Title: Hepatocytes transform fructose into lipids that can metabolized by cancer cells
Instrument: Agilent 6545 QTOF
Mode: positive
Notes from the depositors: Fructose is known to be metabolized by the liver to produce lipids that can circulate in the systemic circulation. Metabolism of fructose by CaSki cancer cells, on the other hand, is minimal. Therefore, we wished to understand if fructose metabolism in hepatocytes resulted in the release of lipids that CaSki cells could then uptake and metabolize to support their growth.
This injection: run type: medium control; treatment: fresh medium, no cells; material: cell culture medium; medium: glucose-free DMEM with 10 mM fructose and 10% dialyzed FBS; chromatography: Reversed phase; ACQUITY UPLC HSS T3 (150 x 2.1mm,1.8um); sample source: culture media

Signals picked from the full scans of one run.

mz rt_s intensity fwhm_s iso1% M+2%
485.4 76 1.6e3 4 35 -
385.3 76 9.2e2 4 - -
384.8 76 2.3e3 3 18 -
1171.3 77 1.5e3 4 45 -
361.3 77 6.3e2 5 - -
973.3 78 3.1e3 4 33 12
990.4 78 3.0e3 4 41 17
1149.3 78 2.8e3 4 40 15
995.3 78 1.4e3 5 50 -
258.1 79 8.4e3 4 9 -
202.2 79 4.8e3 2 - -
176.1 79 3.0e3 4 - -
192.1 79 1.3e3 2 - -
184.1 79 6.9e2 4 - -
402.1 79 1.7e3 5 - -
220.9 79 1.6e3 2 - -
185.1 79 9.9e2 2 - -
315.1 79 9.6e2 5 - -
151.1 79 7.2e2 3 - -
166.1 79 6.5e2 3 - -
175.1 80 5.2e3 1 - -
192.2 80 4.0e3 1 12 -
165.1 80 1.7e3 3 - -
242.9 80 1.4e3 3 - -
182.1 80 1.1e3 4 - -
239.2 80 7.3e2 2 - -
169.1 80 6.5e2 4 - -
199.1 80 6.0e2 5 - -
164.1 80 5.8e2 6 - -
202.2 80 5.2e3 2 12 -
169.1 80 2.8e3 3 - -
194.1 80 1.4e3 4 - -
330.2 80 7.6e2 5 - -
233.1 80 7.4e2 5 - -
156.1 80 7.4e2 4 - -
171.1 80 7.1e2 3 - -
151.1 80 6.5e2 6 - -
182.1 80 6.0e2 6 - -
305.2 81 1.4e3 2 - -
154.1 81 1.4e3 5 - -
